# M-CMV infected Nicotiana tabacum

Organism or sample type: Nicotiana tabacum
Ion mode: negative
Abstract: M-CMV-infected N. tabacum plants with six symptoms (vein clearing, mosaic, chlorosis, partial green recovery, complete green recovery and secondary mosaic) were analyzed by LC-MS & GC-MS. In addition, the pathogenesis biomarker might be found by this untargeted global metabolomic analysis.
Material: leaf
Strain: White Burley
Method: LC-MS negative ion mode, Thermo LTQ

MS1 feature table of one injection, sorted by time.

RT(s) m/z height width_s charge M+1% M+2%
324 586.5 5.3e3 2 - - -
324 600.5 4.6e3 1 - - -
324 393.9 3.5e3 4 - - -
324 300.5 2.5e3 3 - - -
325 505.5 4.9e3 6 - - -
325 408.0 3.4e3 4 - - -
325 282.4 3.3e3 4 - - -
325 665.5 3.0e3 2 - - -
325 391.5 2.9e3 3 - - -
325 694.7 2.9e3 3 - - -
325 457.3 2.8e3 5 - - -
325 376.4 2.6e3 9 - - -
325 700.7 2.2e3 3 - - -
325 906.6 1.9e3 5 - - -
325 676.9 1.7e3 4 - - -
325 98.0 1.4e3 6 - - -
325 932.3 1.0e3 5 - - -
325 591.4 8.5e2 3 - - -
325 637.5 4.8e3 3 - - -
325 351.4 4.4e3 3 - - -
325 109.0 4.4e3 97 - - -
325 673.5 4.0e3 5 - - -
325 398.5 3.2e3 3 - - -
325 553.4 3.1e3 3 - - -
325 412.9 3.0e3 6 - - -
325 691.1 2.0e3 5 - - -
325 890.3 1.7e3 3 - - -
325 611.8 9.5e2 3 - - -
325 473.5 4.9e3 4 - - -
325 315.2 4.1e3 2 - - -
325 694.3 3.4e3 3 - - -
325 641.5 3.3e3 3 - - -
325 474.5 3.2e3 3 - - -
325 413.3 2.8e3 9 - - -
325 689.8 2.8e3 2 - - -
325 456.5 2.3e3 4 - - -
325 377.3 2.1e3 10 - - -
325 675.3 1.8e3 3 - - -
325 316.4 1.8e3 3 - - -
325 491.5 1.3e3 6 - - -
325 203.1 1.1e3 11 - - -
326 386.2 5.5e3 4 - - -
326 771.1 5.1e3 5 1 71 -
326 770.1 4.9e3 2 - - -
326 665.0 4.4e3 2 1 52 -
326 286.4 3.7e3 3 - - -
326 946.2 2.9e3 2 - - -
326 731.0 2.6e3 4 - - -
326 466.6 2.2e3 3 - - -
326 425.4 2.1e3 11 - - -
326 521.7 2.0e3 3 - - -
326 704.5 1.9e3 4 - - -
326 414.2 1.5e3 5 - - -
326 441.5 5.4e3 3 - - -
326 972.1 3.8e3 2 1 70 -
326 728.9 3.0e3 3 - - -
326 960.0 2.3e3 3 - - -
326 675.7 2.3e3 2 - - -
326 610.9 2.2e3 4 - - -
326 792.7 2.1e3 3 - - -
326 362.6 1.9e3 4 - - -
326 751.8 1.8e3 4 - - -
326 430.2 1.4e3 4 - - -
326 416.4 1.2e3 4 - - -
327 655.9 4.5e3 5 - - -
327 698.7 3.0e3 13 - - -
327 752.7 2.5e3 5 - - -
327 94.1 2.1e3 9 - - -
327 494.6 2.1e3 5 - - -
327 111.1 2.1e3 7 - - -
327 942.5 1.8e3 4 - - -
327 807.6 1.3e3 8 - - -
327 940.7 1.0e3 5 - - -
327 695.1 4.6e3 2 - - -
327 411.4 3.7e3 3 - - -
327 693.1 3.1e3 3 - - -
327 696.6 3.0e3 3 - - -
327 541.5 2.9e3 3 - - -
327 527.5 2.9e3 4 - - -
327 594.7 2.8e3 5 - - -
327 705.7 2.4e3 11 - - -
327 702.8 1.9e3 5 - - -
327 735.7 1.7e3 7 - - -
327 723.7 1.6e3 9 - - -
327 511.6 5.3e3 2 - - -
327 512.5 3.5e3 1 - - -
327 591.7 2.4e3 2 - - -
327 474.9 2.3e3 2 - - -
327 420.5 2.0e3 11 - - -
327 794.8 1.8e3 4 - - -
327 522.6 1.5e3 4 - - -
328 697.4 5.1e3 3 - - -
328 354.5 4.8e3 10 - - -
328 226.5 3.7e3 3 - - -
328 356.2 3.7e3 22 - - -
328 395.4 2.5e3 5 - - -
328 629.0 2.5e3 5 - - -
328 529.6 1.9e3 5 - - -
328 744.8 1.5e3 5 - - -
328 890.9 1.3e3 2 - - -
